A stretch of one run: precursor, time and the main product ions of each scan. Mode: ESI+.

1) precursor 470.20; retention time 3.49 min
strong (>30%): 371.1097 371.1508 375.1057 389.1193 407.1329 417.1085 417.1561 435.1228 453.1383
medium (5-30%): 301.1055

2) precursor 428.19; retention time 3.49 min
strong (>30%): 329.1001 347.1105 347.1478 365.1216 375.1029 375.1466 393.1129 393.1545 411.1240
medium (5-30%): 329.1369

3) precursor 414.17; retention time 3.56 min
strong (>30%): 315.1208 333.1317 351.1443 361.1270 379.0993 379.1376 397.1031
medium (5-30%): 287.1262 333.0948 343.1159

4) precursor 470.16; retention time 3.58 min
strong (>30%): 329.1003 361.1274 371.1476 389.1202 407.1343 417.1094 417.1642 435.1207 435.1709 453.1387

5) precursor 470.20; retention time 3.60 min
strong (>30%): 371.1104 389.1205 399.1432 407.1336 417.1097 417.1562 435.1240 453.1332 470.2055
medium (5-30%): 177.0897

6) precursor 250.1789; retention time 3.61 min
strong (>30%): 91.0538 250.1790
medium (5-30%): 158.1169

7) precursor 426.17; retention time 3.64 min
strong (>30%): 299.1263 345.0949 345.1328 363.1031 363.1461 373.1285 391.0993 391.1404 409.1091 409.1563

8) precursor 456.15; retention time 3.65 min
strong (>30%): 357.1318 375.1002 375.1453 393.1085 403.0987 403.1414 421.0993 421.1573 439.1617 456.1461

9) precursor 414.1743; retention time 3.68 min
strong (>30%): 287.1260 315.1209 333.1321 351.1066 351.1402 361.1272 379.0925 379.1389 397.1101 397.1540

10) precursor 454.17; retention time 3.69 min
strong (>30%): 355.1165 373.1259 391.1395 401.1168 401.1688 419.1307 437.1464
medium (5-30%): 285.1103 345.1325 359.1113

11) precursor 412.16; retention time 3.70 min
strong (>30%): 331.1158 349.1270 359.1091 359.1515 377.1198 377.1669 395.1323
medium (5-30%): 285.1118 313.1043 313.1414

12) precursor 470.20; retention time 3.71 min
strong (>30%): 343.1161 371.1482 389.1172 399.1475 407.1302 417.1063 417.1551 435.1208 453.1378 470.1968

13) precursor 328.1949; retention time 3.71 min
strong (>30%): 117.0541
medium (5-30%): 89.0594 133.0853 161.0802 177.1113 311.1686
weak (<5%): 87.0438 103.0385 103.0748

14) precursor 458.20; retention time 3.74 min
strong (>30%): 359.1106 377.1206 395.1324 405.1109 405.1633 423.1240 441.1407
medium (5-30%): 359.1460 387.1014 387.1465

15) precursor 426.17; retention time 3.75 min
strong (>30%): 327.1206 345.1323 363.1053 363.1452 373.1259 391.0988 391.1397 409.1520 426.1713
medium (5-30%): 345.0949

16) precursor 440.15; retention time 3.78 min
strong (>30%): 331.1153 341.1375 359.1105 359.1487 377.1186 387.1444 405.1068 405.1627 423.1205 440.1469

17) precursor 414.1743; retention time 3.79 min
strong (>30%): 273.1110 315.1209 333.0950 333.1319 351.1442 361.1270 379.0916 379.1400 397.1536
medium (5-30%): 397.1093

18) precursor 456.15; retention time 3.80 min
strong (>30%): 357.1298 375.1005 375.1447 385.1262 393.1165 393.1531 403.1392 421.1078 421.1560 439.1196

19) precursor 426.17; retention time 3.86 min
strong (>30%): 327.1205 345.1320 363.1446 373.1261 391.0986 391.1391 409.1526
medium (5-30%): 285.1106 299.1265 363.1035

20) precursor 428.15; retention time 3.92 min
strong (>30%): 329.1368 347.1116 347.1453 365.1211 375.0991 375.1458 393.1152 393.1540 411.1197 428.1545

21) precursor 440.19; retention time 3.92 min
strong (>30%): 341.1369 359.1104 359.1496 377.1180 387.1041 387.1465 405.1073 405.1615 423.1198 423.1684

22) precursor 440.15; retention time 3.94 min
strong (>30%): 341.1368 359.1093 359.1493 377.1184 387.0971 387.1455 405.1085 405.1544 423.1159 423.1744

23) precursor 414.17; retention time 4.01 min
strong (>30%): 315.1211 333.1314 351.1424 361.1272 379.1381 397.1519
medium (5-30%): 319.1161 361.1639 379.0990 397.1095

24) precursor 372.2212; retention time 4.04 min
strong (>30%): 117.0540
medium (5-30%): 89.0593 133.0853 161.0802 177.1115 355.1951
weak (<5%): 87.0438 103.0385 174.1119 337.1268

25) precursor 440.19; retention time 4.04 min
strong (>30%): 341.1368 359.1129 359.1478 377.1183 387.0963 387.1455 405.1073 405.1611 423.1150 423.1758

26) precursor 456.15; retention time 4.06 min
strong (>30%): 315.1207 329.1366 357.1320 375.0989 375.1443 385.1235 403.1363 421.1055 421.1535 439.1678

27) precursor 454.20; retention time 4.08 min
strong (>30%): 355.1524 373.1257 391.1348 401.1148 419.1280 437.1408
medium (5-30%): 327.1214 355.1218 401.1667 419.1744

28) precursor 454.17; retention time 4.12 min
strong (>30%): 373.1259 391.1379 401.1154 401.1680 419.1274 419.1731 437.1387
medium (5-30%): 355.1175 355.1505 373.1664

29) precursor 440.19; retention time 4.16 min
strong (>30%): 299.1258 341.1372 359.1091 359.1481 377.1170 377.1623 387.1449 405.1061 405.1610 423.1175

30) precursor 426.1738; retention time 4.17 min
strong (>30%): 285.1109 299.1261 327.1214 345.1323 363.1429 373.1262 373.1660 391.1368 409.1486 426.1751

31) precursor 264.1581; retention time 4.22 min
strong (>30%): 100.1117 165.0540 264.1582
weak (<5%): 83.0854

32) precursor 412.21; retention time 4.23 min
strong (>30%): 160.0712 412.2078
medium (5-30%): 331.1170 349.1279 359.1497 377.1221 377.1606 394.1948 395.1271 395.1787

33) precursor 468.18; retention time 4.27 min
strong (>30%): 369.1318 387.1436 405.1576 415.1348 433.1508 451.1626
medium (5-30%): 327.1200 341.1378 359.1484 373.1253

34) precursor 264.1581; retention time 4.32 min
strong (>30%): 100.1117 165.0540 264.1581
medium (5-30%): 91.0539
weak (<5%): 83.0854 172.1325

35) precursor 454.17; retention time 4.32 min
strong (>30%): 355.1167 355.1519 373.1249 373.1673 391.1343 401.1125 401.1666 419.1245 419.1715 437.1373

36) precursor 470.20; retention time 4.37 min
strong (>30%): 371.1477 389.1143 389.1640 399.1395 407.1248 417.1130 417.1569 435.1230 435.1732 453.1273

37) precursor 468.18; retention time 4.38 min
strong (>30%): 299.1263 341.1394 369.1309 387.1446 405.1570 415.1355 433.1472 451.1630
medium (5-30%): 345.1330 373.1267

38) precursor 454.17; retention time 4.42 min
strong (>30%): 355.1530 373.1241 373.1673 391.1340 401.1137 401.1649 419.1241 419.1715 437.1368 454.1670

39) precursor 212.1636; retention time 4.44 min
strong (>30%): 97.0644 195.1371 212.1635
medium (5-30%): 81.0697 87.0438 93.0695 97.1008 107.0851 109.1007 177.1267

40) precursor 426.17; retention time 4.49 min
strong (>30%): 327.1216 345.1320 363.1425 373.1265 373.1685 391.1371 409.1486
medium (5-30%): 317.1366 355.1144 391.1764

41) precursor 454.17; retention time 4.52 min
strong (>30%): 345.1320 355.1526 373.1234 373.1691 391.1339 401.1109 401.1643 419.1242 419.1715 437.1341

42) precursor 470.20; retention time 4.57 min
strong (>30%): 329.1366 357.1326 371.1487 389.1141 389.1624 407.1242 417.1555 435.1226 435.1729 453.1243

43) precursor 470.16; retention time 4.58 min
strong (>30%): 371.1483 389.1166 389.1623 399.1392 407.1231 407.1784 417.1566 435.1223 435.1726 453.1280

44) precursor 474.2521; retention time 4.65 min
strong (>30%): 103.0385 117.0541
medium (5-30%): 103.0749 161.0802
weak (<5%): 87.0438 89.0593 131.0697 133.0854 147.0645 421.1506

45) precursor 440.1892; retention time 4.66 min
strong (>30%): 341.1367 345.1320 359.1101 359.1474 377.1604 387.1426 405.1135 405.1562 423.1699 440.1935

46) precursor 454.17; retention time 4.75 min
strong (>30%): 313.1412 355.1525 373.1230 373.1666 391.1327 401.1188 401.1625 419.1205 419.1791 437.1326

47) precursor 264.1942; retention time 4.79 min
strong (>30%): 91.0538 172.1324 264.1943
weak (<5%): 129.0903

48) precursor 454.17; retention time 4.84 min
strong (>30%): 355.1527 373.1217 373.1683 391.1324 401.1108 401.1621 419.1294 419.1767 437.1388 437.1919

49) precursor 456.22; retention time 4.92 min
strong (>30%): 375.1419 393.1544 403.1307 403.1824 421.1449 439.1600
medium (5-30%): 315.1208 343.1157 357.1326 421.1868

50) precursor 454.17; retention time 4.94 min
strong (>30%): 313.1416 355.1530 373.1246 373.1650 391.1310 401.1610 419.1295 419.1774 437.1292 437.1822

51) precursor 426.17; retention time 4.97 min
strong (>30%): 327.1204 345.1317 363.1421 373.1253 373.1636 391.1365 391.1754 409.1453
medium (5-30%): 303.1207 345.1687

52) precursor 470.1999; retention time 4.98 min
strong (>30%): 371.1471 389.1608 417.1527 435.1673 453.1783
medium (5-30%): 329.1370 357.1318 375.1429 407.1308 407.1779

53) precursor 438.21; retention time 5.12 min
strong (>30%): 339.1572 357.1328 357.1666 375.1400 385.1199 385.1687 403.1360 403.1749 421.1421
medium (5-30%): 329.1369

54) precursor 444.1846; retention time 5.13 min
strong (>30%): 117.0541
medium (5-30%): 161.0802 303.1211 345.1325 349.1266 363.1423 381.1533 391.1324 391.1826 409.1462

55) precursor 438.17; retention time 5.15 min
strong (>30%): 357.1318 357.1677 375.1395 375.1826 385.1198 385.1681 403.1361 403.1747 421.1394 421.1874

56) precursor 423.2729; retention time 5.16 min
strong (>30%): 89.0593 133.0853
medium (5-30%): 80.0542 87.0437 102.0670 177.1113
weak (<5%): 155.0983 221.1376 283.1743 405.1492

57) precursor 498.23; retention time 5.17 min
strong (>30%): 189.0899 203.1058 357.1316 399.1364 403.1376 417.1484 435.1587 445.1388 463.1527 481.1684

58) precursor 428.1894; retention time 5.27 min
strong (>30%): 347.1476 365.1580 375.1419 393.1532 411.1631
medium (5-30%): 287.1261 301.1417 329.1361 333.1316 357.1314

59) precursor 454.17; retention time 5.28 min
strong (>30%): 355.1520 359.1472 373.1223 373.1650 391.1290 391.1813 401.1593 419.1285 419.1748 437.1883

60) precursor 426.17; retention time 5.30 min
strong (>30%): 327.1570 331.1160 345.1310 345.1688 363.1418 373.1215 373.1652 391.1361 391.1747 409.1430

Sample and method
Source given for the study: environmental samples
Acquired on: Q Exactive
Run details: material: soil dissolved organic matter; extract: solid phase extraction (PPL), methanol; method: C18 reverse phase, positive mode, Q Exactive; setting: Amazon rain-forest soil
Project: Soil DOM
